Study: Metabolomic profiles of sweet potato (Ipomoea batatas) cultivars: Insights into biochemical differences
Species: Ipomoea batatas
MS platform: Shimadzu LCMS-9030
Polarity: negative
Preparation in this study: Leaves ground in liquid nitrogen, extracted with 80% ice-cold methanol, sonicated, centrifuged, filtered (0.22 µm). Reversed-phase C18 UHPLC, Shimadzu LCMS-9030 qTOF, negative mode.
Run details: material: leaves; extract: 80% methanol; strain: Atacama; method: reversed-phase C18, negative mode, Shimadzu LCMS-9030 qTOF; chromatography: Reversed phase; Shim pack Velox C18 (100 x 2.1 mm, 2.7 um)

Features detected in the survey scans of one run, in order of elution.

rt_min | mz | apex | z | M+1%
6.82 | 649.199 | 1.0e3 | - | -
6.83 | 579.107 | 2.0e3 | - | -
6.83 | 614.241 | 1.8e3 | - | -
6.83 | 575.196 | 1.1e3 | - | -
6.83 | 595.860 | 1.1e3 | - | -
6.83 | 481.215 | 1.1e3 | - | -
6.84 | 595.176 | 3.9e3 | - | -
6.84 | 593.169 | 1.0e3 | - | -
6.84 | 581.211 | 3.6e3 | - | -
6.84 | 503.196 | 3.2e3 | - | -
6.84 | 580.178 | 1.6e3 | - | -
6.84 | 477.736 | 9.9e2 | - | -
6.84 | 959.551 | 3.1e3 | 1 | 51
6.84 | 446.396 | 1.6e3 | - | -
6.84 | 294.183 | 1.0e3 | - | -
6.85 | 580.132 | 2.2e3 | - | -
6.85 | 877.467 | 2.0e3 | 1 | 40
6.85 | 447.670 | 1.6e3 | 2 | 51
6.85 | 571.107 | 1.4e3 | - | -
6.85 | 549.202 | 1.4e3 | - | -
6.85 | 562.143 | 1.3e3 | - | -
6.85 | 446.495 | 2.2e3 | - | -
6.85 | 945.510 | 2.0e3 | - | -
6.85 | 544.218 | 2.0e3 | - | -
6.85 | 446.838 | 1.8e3 | - | -
6.85 | 447.548 | 1.7e3 | - | -
6.85 | 981.449 | 1.6e3 | 1 | 51
6.85 | 447.146 | 1.5e3 | - | -
6.85 | 581.104 | 1.2e3 | - | -
6.86 | 446.747 | 3.2e3 | - | -
6.86 | 446.572 | 2.5e3 | - | -
6.86 | 975.549 | 2.2e3 | 1 | 55
6.86 | 587.168 | 1.6e3 | - | -
6.86 | 483.198 | 1.3e3 | 2 | 35
6.86 | 893.488 | 3.9e3 | 1 | 25
6.86 | 482.802 | 1.0e3 | - | -
6.86 | 448.512 | 1.0e3 | - | -
6.86 | 445.880 | 3.7e3 | - | -
6.86 | 944.507 | 3.4e3 | - | -
6.86 | 446.672 | 3.2e3 | 3 | 52
6.86 | 446.098 | 3.1e3 | - | -
6.86 | 445.621 | 2.4e3 | 2 | 67
6.86 | 446.147 | 2.1e3 | - | -
6.86 | 980.528 | 1.7e3 | 1 | 46
6.86 | 447.204 | 1.6e3 | - | -
6.86 | 482.724 | 1.3e3 | - | -
6.86 | 980.373 | 1.3e3 | - | -
6.86 | 448.047 | 1.2e3 | - | -
6.86 | 986.405 | 1.0e3 | - | -
6.87 | 445.654 | 3.8e3 | - | -
6.87 | 445.576 | 3.6e3 | - | -
6.87 | 576.204 | 3.4e3 | 1 | 43
6.87 | 565.194 | 3.0e3 | - | -
6.87 | 445.604 | 2.8e3 | - | -
6.87 | 446.423 | 2.1e3 | - | -
6.87 | 447.721 | 1.7e3 | - | -
6.87 | 443.369 | 1.1e3 | - | -
6.87 | 482.646 | 1.0e3 | - | -
6.87 | 482.566 | 1.0e3 | - | -
6.87 | 445.998 | 3.7e3 | 1 | 44
6.87 | 958.546 | 3.2e3 | - | -
6.87 | 446.647 | 2.6e3 | - | -
6.87 | 447.610 | 2.4e3 | 2 | 47
6.87 | 481.945 | 1.4e3 | 1 | 48
6.87 | 482.676 | 1.3e3 | - | -
6.87 | 245.044 | 1.1e3 | - | -
6.87 | 581.139 | 1.0e3 | - | -
6.88 | 590.161 | 2.5e3 | - | -
6.88 | 447.100 | 2.2e3 | - | -
6.88 | 446.972 | 1.5e3 | - | -
6.88 | 579.231 | 1.1e3 | - | -
6.88 | 446.023 | 3.8e3 | 2 | 56
6.88 | 481.748 | 1.1e3 | - | -
6.88 | 475.262 | 9.8e2 | - | -
6.88 | 586.165 | 3.6e3 | - | -
6.88 | 445.948 | 3.2e3 | - | -
6.88 | 446.722 | 2.9e3 | - | -
6.88 | 556.133 | 2.5e3 | - | -
6.88 | 447.581 | 2.1e3 | 2 | 58
6.88 | 607.083 | 1.9e3 | - | -
6.88 | 447.526 | 1.6e3 | - | -
6.88 | 543.168 | 1.5e3 | - | -
6.88 | 556.017 | 1.2e3 | - | -
6.88 | 924.528 | 9.7e2 | - | -
6.89 | 446.199 | 3.7e3 | 2 | 86
6.89 | 446.803 | 2.6e3 | 1 | 38
6.89 | 446.547 | 1.7e3 | - | -
6.89 | 482.827 | 1.3e3 | - | -
6.89 | 582.121 | 1.0e3 | - | -
6.89 | 446.600 | 3.2e3 | - | -
6.89 | 278.221 | 2.4e3 | - | -
6.89 | 447.639 | 1.7e3 | - | -
6.89 | 447.694 | 1.7e3 | - | -
6.89 | 447.174 | 1.6e3 | - | -
6.89 | 556.808 | 1.3e3 | 3 | 101
6.89 | 556.690 | 1.1e3 | - | -
6.89 | 481.779 | 1.0e3 | - | -
6.89 | 506.307 | 3.9e3 | - | -
6.89 | 951.550 | 2.8e3 | - | -
6.89 | 446.627 | 2.8e3 | - | -
